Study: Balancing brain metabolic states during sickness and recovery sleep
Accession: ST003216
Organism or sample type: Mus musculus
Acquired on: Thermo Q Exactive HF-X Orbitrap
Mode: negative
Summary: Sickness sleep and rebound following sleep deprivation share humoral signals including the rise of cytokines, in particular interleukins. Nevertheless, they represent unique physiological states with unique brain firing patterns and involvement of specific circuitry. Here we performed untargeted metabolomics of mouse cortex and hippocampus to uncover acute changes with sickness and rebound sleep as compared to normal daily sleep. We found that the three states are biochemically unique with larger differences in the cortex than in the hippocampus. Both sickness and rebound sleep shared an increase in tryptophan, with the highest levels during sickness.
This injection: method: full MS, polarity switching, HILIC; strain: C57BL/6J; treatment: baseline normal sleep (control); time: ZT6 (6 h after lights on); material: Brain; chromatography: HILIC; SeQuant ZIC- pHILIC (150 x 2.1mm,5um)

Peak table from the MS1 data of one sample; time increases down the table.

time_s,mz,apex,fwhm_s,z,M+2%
1059,89.0243,1.2e6,19,-,-
1060,94.9903,2.5e6,12,-,-
1060,73.0294,2.2e6,17,-,-
1060,96.9695,1.4e6,14,-,-
1062,84.0090,1.5e6,29,-,-
1062,174.9690,1.9e5,6,-,-
1062,80.9650,1.8e5,11,-,-
1062,107.0362,1.4e5,7,-,-
1063,78.9590,3.0e6,7,-,-
1063,626.8403,1.8e5,82,-,-
1064,156.9479,7.1e5,6,-,-
1065,143.1076,3.1e6,5,-,-
1065,174.9609,1.0e6,58,-,-
1065,174.9754,7.2e5,23,-,-
1065,174.9984,1.5e5,15,-,-
1066,87.0451,3.2e6,19,-,-
1066,129.0920,2.3e6,10,-,-
1066,528.8888,3.5e5,152,-,-
1068,174.9692,1.8e5,20,-,-
1069,78.9590,3.2e6,9,-,-
1070,143.1076,3.0e6,24,-,-
1071,94.9929,4.2e5,10,-,-
1072,174.9379,7.8e5,36,-,-
1072,91.0300,1.3e5,7,-,-
1073,89.0243,1.1e6,8,-,-
1074,129.0920,2.4e6,6,-,-
1075,156.9425,2.8e5,38,-,-
1075,714.8239,1.4e5,25,-,-
1077,216.9252,7.1e5,99,-,-
1077,174.9983,1.4e5,14,-,-
1078,93.0345,3.7e6,7,-,-
1078,94.9903,2.3e6,11,-,-
1078,96.9695,1.4e6,26,-,-
1078,166.9936,9.8e5,33,-,-
1078,116.9642,2.2e5,42,-,-
1078,80.9651,1.4e5,7,-,-
1080,78.9590,2.9e6,6,-,-
1080,94.9906,2.2e6,5,-,-
1080,174.9522,1.1e6,18,-,-
1080,89.0244,1.1e6,12,-,-
1081,129.0920,2.3e6,14,-,-
1081,156.9496,2.8e5,34,-,-
1082,73.0295,2.1e6,12,-,-
1082,93.0013,7.9e5,24,-,-
1082,374.8662,7.1e5,160,-,-
1083,94.9903,2.2e6,14,-,-
1085,350.9306,2.7e5,48,-,-
1086,84.0091,1.5e6,10,-,-
1087,78.9590,3.1e6,11,-,-
1087,219.1754,2.6e6,18,-,-
1087,726.7940,1.5e6,150,-,-
1087,166.9936,1.0e6,26,-,-
1087,216.9252,7.5e5,17,-,-
1087,152.0353,5.6e5,11,-,-
1087,174.9984,1.4e5,24,-,-
1088,73.0294,2.1e6,10,-,-
1088,115.0399,9.9e5,28,-,-
1088,151.0399,6.7e5,18,-,-
1088,350.9082,3.0e5,42,-,-
1088,174.9425,1.6e5,5,-,-
1089,87.0451,3.3e6,12,-,-
1090,80.9651,1.9e5,15,-,-
1091,87.0451,2.9e6,5,-,-
1091,174.9736,3.3e5,12,-,-
1094,93.0012,8.4e5,25,-,-
1094,174.9751,7.2e5,15,-,-
1095,143.1076,3.1e6,18,-,-
1095,129.0920,2.5e6,9,-,-
1095,174.9494,2.8e5,15,-,-
1095,175.6324,1.3e5,20,-,-
1096,138.0195,3.7e6,15,-,-
1096,94.9903,2.3e6,14,-,-
1096,89.0243,1.3e6,28,-,-
1096,902.7582,2.3e5,29,-,-
1097,174.9435,1.9e5,12,-,-
1097,549.8478,1.3e5,15,-,-
1099,216.9251,8.0e5,6,-,-
1100,96.9695,1.4e6,6,-,-
1101,219.1753,2.6e6,18,-,-
1101,156.9496,2.5e5,18,-,-
1103,87.0450,3.3e6,20,-,-
1103,73.0294,1.9e6,12,-,-
1104,171.1390,1.4e6,28,-,-
1107,174.9520,1.0e6,29,-,-
1109,73.0294,2.0e6,5,-,-
1112,156.9407,1.5e5,14,-,-
1113,174.9609,8.6e5,9,-,-
1114,78.9590,2.8e6,7,-,-
1114,196.9384,1.7e6,8,-,-
1114,83.0250,4.1e5,32,-,-
1117,176.9606,1.5e6,24,-,-
1117,174.9524,1.0e6,37,-,-
1117,174.9524,9.6e5,19,-,-
1117,350.9083,3.0e5,59,-,-
1117,174.9685,1.7e5,11,-,-
1118,94.9929,6.8e5,9,-,-
1118,350.9090,2.7e5,26,-,-
1119,174.9643,2.9e5,9,-,-
1121,174.9383,7.0e5,24,-,-
1121,91.0300,1.7e5,5,-,-
